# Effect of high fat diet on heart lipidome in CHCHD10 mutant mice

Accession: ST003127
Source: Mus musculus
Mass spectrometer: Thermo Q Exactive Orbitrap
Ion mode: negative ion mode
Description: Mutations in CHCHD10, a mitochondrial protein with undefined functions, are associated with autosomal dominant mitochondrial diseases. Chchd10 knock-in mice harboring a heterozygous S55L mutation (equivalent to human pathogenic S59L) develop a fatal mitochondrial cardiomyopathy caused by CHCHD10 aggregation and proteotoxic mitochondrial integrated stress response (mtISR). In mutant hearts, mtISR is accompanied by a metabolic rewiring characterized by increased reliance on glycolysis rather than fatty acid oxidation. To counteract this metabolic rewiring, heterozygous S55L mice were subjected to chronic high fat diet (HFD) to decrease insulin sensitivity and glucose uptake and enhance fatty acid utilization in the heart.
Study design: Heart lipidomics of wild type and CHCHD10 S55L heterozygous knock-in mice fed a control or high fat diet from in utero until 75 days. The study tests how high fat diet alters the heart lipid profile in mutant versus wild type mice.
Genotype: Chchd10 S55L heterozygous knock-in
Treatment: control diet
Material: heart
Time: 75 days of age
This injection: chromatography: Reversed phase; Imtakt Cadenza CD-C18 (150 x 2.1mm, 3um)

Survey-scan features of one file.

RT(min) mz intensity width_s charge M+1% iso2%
19.23 712.5293 4.0e5 8 - - -
19.23 1560.1353 2.4e5 8 1 81 -
19.23 1540.0717 2.4e5 8 1 92 -
19.23 1502.1086 2.2e5 15 1 89 54
19.23 840.5129 2.2e5 15 - - -
19.23 634.8813 1.6e5 46 - - -
19.23 297.1527 1.6e5 28 - - -
19.25 813.5377 2.8e5 15 - - -
19.25 1516.0733 1.5e5 6 - - -
19.25 575.4828 1.3e5 10 - - -
19.25 858.5838 1.2e5 5 - - -
19.25 1566.9634 1.2e5 16 - - -
19.25 858.5233 9.7e4 10 - - -
19.25 814.5623 9.3e4 17 - - -
19.27 878.5160 2.9e5 16 1 34 -
19.27 867.5926 1.7e5 25 - - -
19.27 859.5220 1.4e5 7 - - -
19.29 1237.8130 1.1e5 7 - - -
19.29 701.5114 7.7e4 12 - - -
19.29 1133.7046 6.7e4 8 - - -
19.31 898.5809 3.9e5 12 - - -
19.31 1542.1591 3.9e5 6 1 71 -
19.31 866.6296 3.4e5 7 1 60 -
19.31 1580.1633 3.3e5 26 1 105 -
19.31 747.5161 1.2e5 14 - - -
19.31 1574.1486 1.2e5 5 1 112 -
19.31 730.5763 9.1e4 6 - - -
19.31 632.8851 7.4e4 7 - - -
19.33 912.5947 5.2e5 8 1 54 -
19.33 915.6002 4.7e5 8 1 50 -
19.33 861.5978 3.1e5 7 1 52 -
19.33 834.5756 2.6e5 8 1 50 -
19.33 822.6048 1.9e5 10 - - -
19.33 848.5831 1.6e5 17 - - -
19.33 828.5748 1.0e5 9 - - -
19.33 312.1719 7.5e4 18 - - -
19.35 873.5988 3.6e5 14 1 50 -
19.35 872.5963 2.5e5 14 - - -
19.35 1558.0834 1.2e5 12 1 84 -
19.35 772.5286 1.2e5 17 - - -
19.35 677.5163 1.0e5 7 - - -
19.35 1211.7426 8.2e4 12 - - -
19.37 899.6169 3.2e5 8 1 58 -
19.37 1161.7281 1.5e5 12 - - -
19.37 846.5750 1.3e5 10 - - -
19.37 1356.0824 1.2e5 6 1 72 -
19.37 886.5556 1.1e5 13 - - -
19.39 1592.1663 3.2e5 8 1 73 41
19.39 1578.1475 3.1e5 13 1 104 -
19.39 1568.0992 2.9e5 10 1 88 -
19.39 876.5172 2.6e5 13 - - -
19.39 562.5204 1.2e5 7 - - -
19.39 811.6043 7.9e4 8 - - -
19.39 647.5044 6.7e4 8 - - -
19.41 922.5130 3.0e5 10 1 51 24
19.41 924.5961 3.0e5 15 1 73 -
19.41 793.1427 1.9e5 9 - - -
19.41 979.6387 1.3e5 12 1 70 -
19.41 940.4865 1.2e5 8 - - -
19.41 885.5487 8.5e4 12 - - -
19.43 979.4884 1.5e5 8 1 66 -
19.43 850.5120 1.3e5 12 - - -
19.43 791.9542 1.1e5 10 - - -
19.43 1173.2889 7.0e4 6 - - -
19.43 481.3323 4.3e4 17 - - -
19.45 877.5314 4.3e5 13 1 37 -
19.45 820.5433 3.8e5 12 1 57 -
19.45 844.5454 3.0e5 26 1 60 -
19.45 1560.0992 3.0e5 13 1 85 -
19.45 928.5327 2.8e5 13 1 53 -
19.45 802.5749 2.1e5 9 1 63 -
19.45 890.5328 1.5e5 12 1 78 -
19.45 997.5287 7.1e4 10 - - -
19.46 865.5805 5.2e5 20 - - -
19.46 1538.1057 4.8e5 13 1 71 -
19.46 1570.1161 3.7e5 12 1 84 90
19.46 1584.0972 2.5e5 7 1 74 -
19.46 852.5147 1.7e5 10 - - -
19.46 839.5603 1.6e5 20 - - -
19.46 379.2682 1.5e5 22 - - -
19.46 1281.8426 1.1e5 9 1 85 -
19.46 1297.8364 8.8e4 7 - - -
19.48 831.5529 2.5e5 12 - - -
19.48 1522.1168 2.3e5 12 1 73 55
19.48 853.5306 1.9e5 8 - - -
19.48 904.5314 1.3e5 6 - - -
19.48 233.1544 1.3e5 24 - - -
19.48 769.4857 1.1e5 6 - - -
19.48 704.5238 1.1e5 8 1 64 -
19.48 815.5585 1.1e5 18 - - -
19.48 866.5361 7.0e4 6 - - -
19.48 299.2588 5.8e4 13 - - -
19.50 866.5885 4.6e5 25 - - -
19.50 231.9315 2.5e5 24 - - -
19.50 664.3094 1.4e5 9 - - -
19.50 851.5186 1.1e5 13 - - -
19.50 898.5129 1.1e5 7 - - -
19.50 1583.1746 8.3e4 8 - - -
19.50 667.5170 7.0e4 5 - - -
19.50 242.1759 5.6e4 16 - - -
19.52 890.5917 1.3e5 7 - - -
19.52 738.5446 1.2e5 9 - - -
19.52 1550.1257 1.2e5 10 - - -
19.52 1525.1000 9.4e4 6 - - -
19.52 1575.1235 8.9e4 6 - - -
19.52 910.6458 8.7e4 8 - - -
19.52 221.1544 7.9e4 20 - - -
19.52 723.5161 5.9e4 8 - - -
19.52 1166.9898 5.8e4 14 - - -
19.52 265.1477 5.5e4 9 - - -
19.52 826.5135 5.5e4 6 - - -
19.52 1500.0991 5.3e4 6 - - -
19.54 1544.1027 4.1e5 8 1 85 -
19.54 1207.7159 3.7e5 20 1 84 -
19.54 817.6171 2.7e5 8 - - -
19.54 864.6127 2.0e5 8 1 48 -
19.54 848.5434 1.7e5 7 1 66 -
19.54 798.5269 1.1e5 7 - - -
19.54 1065.9944 7.0e4 9 - - -
19.54 1468.0693 6.7e4 7 - - -
19.54 633.8849 6.1e4 5 - - -
19.56 894.6243 4.9e5 7 1 59 -
19.56 1520.1044 3.9e5 7 1 70 -
19.56 215.0098 2.6e5 31 - - -
19.56 1494.0906 2.5e5 8 1 75 55
19.56 813.5401 2.2e5 7 1 42 -
19.56 1470.0872 2.2e5 6 1 58 -
19.56 1189.7486 2.2e5 18 - - -
19.56 937.6297 9.3e4 5 - - -
19.58 768.5204 5.4e5 6 - - -
19.58 874.5779 4.8e5 7 1 58 20
19.58 703.5397 3.8e5 7 - - -
19.58 1502.0972 3.6e5 6 1 93 55
19.58 1512.1363 2.9e5 6 1 87 -
19.58 1452.0799 2.7e5 7 1 94 57
19.58 746.5496 2.3e5 10 1 67 -
19.58 736.5710 1.6e5 6 1 67 -
19.58 1236.7535 1.4e5 18 - - -
19.58 1529.1205 1.3e5 7 - - -
19.58 1014.7096 9.5e4 8 - - -
19.58 785.5074 8.5e4 6 - - -
19.60 1556.1597 3.8e5 22 1 90 -
19.60 1568.1704 2.2e5 8 1 68 -
19.60 1462.1249 1.7e5 6 1 87 51
19.60 797.5694 1.3e5 10 - - -
19.60 798.5610 9.3e4 3 - - -
19.60 764.5255 8.4e4 7 - - -
19.60 689.0066 8.2e4 14 - - -
19.62 1381.8589 4.0e5 9 1 75 43
19.62 1530.1480 3.3e5 14 1 92 -
19.62 700.5917 1.1e5 6 - - -
19.64 1514.1524 3.2e5 10 - - -
19.66 1564.1669 4.7e5 8 1 87 50
19.66 729.5461 1.8e5 8 - - -
19.66 852.6036 1.2e5 7 - - -
19.66 208.0314 5.5e4 13 - - -
19.66 208.6562 5.5e4 10 - - -
19.68 1366.9795 2.1e5 33 - - -
19.68 208.2799 1.4e5 9 - - -
19.68 1019.5396 1.2e5 14 - - -
19.69 208.4053 3.7e5 11 - - -
19.69 833.2526 3.4e5 9 1 60 -
19.69 973.6885 2.2e5 14 - - -
19.69 884.5756 1.7e5 10 - - -
19.69 773.5370 1.4e5 10 - - -
19.69 1037.5875 1.4e5 9 - - -
19.69 841.6135 1.2e5 11 - - -
19.71 916.5711 4.0e5 14 1 79 -
19.71 826.5829 1.5e5 14 - - -
19.71 1266.9856 1.5e5 18 - - -
19.71 946.5849 1.3e5 14 - - -
19.73 676.5291 5.2e5 9 1 33 -
19.73 820.6200 4.2e5 15 - - -
19.73 1355.8425 4.1e5 9 - - -
19.73 1490.1480 4.0e5 14 1 61 -
19.73 793.5997 3.6e5 9 - - -
19.73 962.5674 3.4e5 13 1 64 -
19.73 795.6355 2.6e5 13 - - -
19.73 968.5830 2.5e5 29 1 54 -
19.73 988.6979 1.2e5 8 - - -
19.73 1532.1541 1.2e5 13 - - -
19.75 1544.1670 2.8e5 7 1 90 38
19.75 1235.7480 2.1e5 21 - - -
19.75 1572.9348 1.5e5 8 1 82 -
19.75 980.5352 9.3e4 11 - - -
19.77 866.6285 2.0e5 8 - - -
19.77 845.6338 1.2e5 9 - - -
19.77 890.5641 1.2e5 24 - - -
19.77 1482.9062 1.0e5 8 1 114 -
19.77 1567.1892 8.2e4 15 - - -
19.79 923.6463 3.4e5 14 - - -
19.79 821.6223 2.4e5 13 - - -
19.79 1553.2022 1.8e5 12 - - -
19.79 1590.1443 1.3e5 6 1 58 -
19.79 601.5160 1.1e5 6 - - -
19.79 1555.2096 9.9e4 6 - - -
19.79 242.1760 7.3e4 6 - - -
19.81 1515.1586 2.4e5 21 1 77 -
19.81 746.5138 6.5e4 14 - - -
19.83 824.5417 1.5e5 9 1 69 -
19.83 1579.2180 1.4e5 8 1 92 -
19.83 879.5482 1.3e5 13 1 54 -
19.83 878.5343 1.0e5 5 - - -
19.83 1214.7590 9.6e4 9 - - -
19.83 1524.1289 7.4e4 7 - - -
19.83 1537.2043 7.1e4 6 - - -
19.83 840.5727 6.0e4 12 - - -
19.85 769.6196 2.5e5 7 1 73 -
19.85 924.6519 2.0e5 15 - - -
19.85 886.5589 1.7e5 9 1 87 -
19.85 857.5663 1.6e5 9 - - -
19.85 845.6087 1.2e5 19 - - -
19.85 847.5763 1.1e5 13 - - -
19.85 892.6062 1.0e5 17 - - -
19.85 1512.1937 8.7e4 5 - - -
19.85 1565.1381 8.7e4 5 - - -
19.85 930.5465 8.2e4 9 1 76 -
19.85 822.6224 6.9e4 6 - - -
19.85 854.5331 6.6e4 9 - - -
19.87 866.5906 3.3e5 14 1 50 -
19.87 819.6152 2.4e5 9 - - -
19.87 1237.7610 1.8e5 17 1 57 -
19.87 1522.1209 1.3e5 10 - - -
19.87 1135.7199 1.0e5 17 - - -
19.87 1264.0755 9.7e4 7 - - -
19.87 1331.0978 8.4e4 7 - - -
19.87 906.6253 7.6e4 10 - - -
19.87 831.5551 6.4e4 8 - - -
19.87 796.6390 5.9e4 9 - - -
19.87 991.6343 5.4e4 12 - - -
19.89 596.5262 5.4e5 10 1 49 -
19.89 836.5431 5.0e5 10 1 49 -
19.89 842.6293 3.4e5 10 1 49 -
19.89 613.5159 2.6e5 14 1 45 -
19.89 535.5201 1.9e5 10 1 35 -
19.89 898.5808 1.3e5 25 - - -
19.89 1542.1762 7.5e4 9 - - -
19.89 796.5456 7.4e4 5 - - -
19.89 699.5116 7.0e4 6 - - -
19.89 791.6029 4.8e4 7 - - -
19.91 695.5040 3.0e5 13 1 57 24
19.91 798.6012 1.9e5 13 1 59 -
19.91 872.6552 1.5e5 15 - - -
19.91 965.6202 6.9e4 12 - - -
19.91 713.5269 6.7e4 7 - - -
19.91 888.5712 6.5e4 28 - - -
19.91 631.5234 6.4e4 7 - - -
19.91 663.4337 5.7e4 6 - - -
19.91 696.9950 5.2e4 6 - - -
19.91 784.5068 5.1e4 8 - - -
19.91 688.5291 4.3e4 8 - - -
19.93 848.5954 5.4e5 13 - - -
19.93 811.5302 2.0e5 16 - - -
19.93 722.6055 1.7e5 9 1 48 -
19.93 625.5543 1.3e5 9 1 53 -
19.93 853.5323 1.3e5 9 - - -
19.93 681.5218 1.2e5 10 1 61 -
19.93 942.5858 1.2e5 13 - - -
19.93 1235.8035 9.0e4 9 1 84 -
19.93 628.5527 7.9e4 12 - - -
19.93 1011.5869 7.9e4 8 - - -
19.93 847.6979 7.5e4 10 1 70 -
19.93 586.4971 7.4e4 8 - - -
19.93 861.7139 7.3e4 8 - - -
19.93 910.5933 6.3e4 7 - - -
19.93 214.6586 5.3e4 9 - - -
19.93 1164.7436 5.3e4 7 - - -
19.93 764.5247 5.0e4 14 - - -
19.94 896.6393 2.4e5 10 - - -
19.94 994.5987 2.2e5 10 1 60 26
19.94 827.5189 7.0e4 8 - - -
19.94 924.5971 5.3e4 7 - - -
19.94 879.5947 4.5e4 12 - - -
19.96 722.5505 2.0e5 9 1 49 -
19.96 943.5986 2.0e5 10 1 44 -
19.96 860.5457 1.6e5 17 - - -
19.96 1136.7233 8.2e4 21 - - -
19.96 760.5664 7.6e4 9 1 49 -
19.96 870.5644 6.9e4 8 - - -
19.96 985.5706 6.0e4 9 - - -
19.96 888.6052 5.7e4 7 - - -
19.96 999.7033 4.9e4 7 - - -
19.96 1348.8134 4.5e4 6 - - -
19.98 825.6067 4.5e5 9 1 53 19
19.98 835.5316 1.3e5 16 - - -
19.98 1332.8232 7.4e4 6 - - -
19.98 1183.7172 5.4e4 7 - - -
19.98 851.5176 4.5e4 10 - - -
20.00 874.5572 1.2e5 8 1 57 -
20.00 1590.1826 1.1e5 7 1 82 59
20.00 1564.1667 8.9e4 6 1 104 -
20.00 1554.1304 7.8e4 9 1 68 -
20.00 645.5418 6.4e4 13 - - -
20.00 1062.5888 4.8e4 6 - - -
20.02 861.5418 2.8e5 8 - - -
20.02 1199.7929 1.8e5 9 1 68 -
20.02 912.5360 1.4e5 7 1 48 -
20.02 612.5138 1.3e5 7 - - -
20.04 639.5321 4.6e5 9 1 46 -
20.04 786.5274 2.9e5 9 1 38 -
20.04 766.5737 1.5e5 13 1 54 -
20.04 584.5275 1.4e5 7 1 56 -
20.04 790.5747 1.1e5 13 - - -
20.06 1558.1790 1.8e5 10 1 150 54
20.06 1216.7835 1.5e5 9 1 84 42
20.06 1488.0967 1.4e5 10 1 75 -
20.06 788.5478 1.4e5 29 1 54 -
20.06 1544.1044 1.3e5 8 1 77 33
20.06 767.6054 1.3e5 8 1 53 -
20.06 715.5778 9.9e4 7 1 40 -
20.06 1248.3092 6.5e4 7 1 86 -
20.06 899.5821 6.5e4 17 - - -
20.06 1507.1493 6.0e4 5 - - -
20.06 1553.1309 5.9e4 7 - - -
20.08 1522.1221 4.3e5 8 1 96 63
20.08 1496.1083 9.1e4 9 1 75 -
20.08 1529.2027 8.9e4 8 1 68 -
20.08 601.5161 7.9e4 6 1 50 -
20.08 934.6548 7.5e4 6 - - -
20.08 890.4868 6.6e4 10 - - -
20.08 1520.1027 6.6e4 14 - - -
20.08 663.6288 6.1e4 7 - - -
20.08 481.3324 5.6e4 13 - - -
20.08 824.6212 5.5e4 15 - - -
20.10 830.5370 4.3e5 15 - - -
20.10 1532.1622 4.1e5 12 1 96 45
20.10 931.6398 2.5e5 10 1 62 -
20.10 842.5329 2.1e5 13 1 60 -
20.10 931.4913 1.9e5 10 1 54 32
20.10 1464.1011 1.8e5 9 1 127 46
20.10 745.0964 1.5e5 9 1 45 -
20.10 1539.1189 1.3e5 12 - - -
20.10 1486.0819 5.5e4 8 - - -
20.10 283.2641 5.4e4 13 - - -
20.10 1474.1233 5.4e4 6 - - -
20.10 870.4991 5.0e4 20 - - -
20.10 922.4410 4.8e4 8 - - -
20.12 821.5873 4.2e5 12 - - -
20.12 802.5144 3.3e5 14 1 59 37
20.12 744.0316 1.4e5 9 - - -
20.12 892.4844 9.5e4 12 - - -
20.12 936.5833 6.4e4 9 - - -
20.12 943.5021 5.4e4 6 - - -
20.12 271.2278 5.0e4 10 - - -
20.14 874.5127 3.6e5 12 1 47 16
20.14 1540.1313 3.1e5 8 1 94 52
20.14 1498.1201 1.9e5 10 1 111 59
20.14 1178.7812 1.3e5 7 1 61 -
20.14 844.4817 1.0e5 9 - - -
20.14 889.4823 9.9e4 12 - - -
20.14 894.4848 9.0e4 8 - - -
20.14 473.2831 9.0e4 14 1 31 -
20.14 1562.1139 8.9e4 7 1 77 -
20.14 688.5290 7.8e4 9 - - -
20.14 1580.0841 7.1e4 10 - - -
20.14 1575.0868 6.8e4 7 1 129 -
20.14 1526.1389 6.5e4 10 - - -
20.14 892.6431 5.8e4 8 - - -
20.14 828.5764 4.8e4 23 - - -
20.16 908.6388 5.2e5 9 1 64 -
20.16 1210.7372 3.8e5 23 - - -
20.16 828.5182 3.8e5 13 - - -
20.16 868.6450 2.3e5 9 - - -
20.16 820.5492 1.4e5 8 1 55 -
20.16 976.6975 1.3e5 8 1 64 -
20.16 1543.2183 1.1e5 7 1 75 -
20.16 831.5420 1.1e5 14 - - -
20.16 1538.1147 1.0e5 13 - - -
20.16 948.5195 9.9e4 17 1 83 -
20.16 1518.1348 9.0e4 9 - - -
20.16 1567.1563 5.3e4 9 - - -
20.16 250.1445 5.1e4 15 - - -
20.16 891.5007 4.9e4 9 - - -
20.18 764.5602 4.7e5 10 1 51 -
20.18 714.5463 3.8e5 10 1 41 -
20.18 896.5057 9.4e4 14 - - -
20.18 942.5025 7.9e4 15 - - -
20.18 1584.1919 6.5e4 7 1 79 -
20.18 893.4916 6.5e4 9 - - -
20.18 1505.1985 6.2e4 6 - - -
20.18 845.5087 5.7e4 14 - - -
20.18 289.0567 5.4e4 94 - - -
20.18 297.2435 5.4e4 46 - - -
20.20 820.6141 2.3e5 7 - - -
20.20 607.5433 5.1e4 19 - - -
20.20 459.3269 4.4e4 12 - - -
20.20 407.2820 4.2e4 31 - - -
20.22 897.5173 1.2e5 16 1 58 -
20.22 760.5677 7.7e4 8 - - -
20.22 681.5320 4.3e4 41 - - -
20.23 1586.9521 4.1e5 9 1 88 41
20.23 1369.8587 1.9e5 9 1 80 27
20.23 698.5511 1.6e5 9 1 53 22
20.23 1546.1846 1.5e5 8 1 94 53
20.23 952.6289 1.4e5 11 - - -
20.23 1152.7640 1.3e5 8 1 85 38
20.23 741.5952 5.9e4 9 - - -
20.23 1225.7062 5.0e4 23 - - -
20.23 1183.7183 4.2e4 14 - - -
20.25 914.6115 5.1e5 11 1 53 17
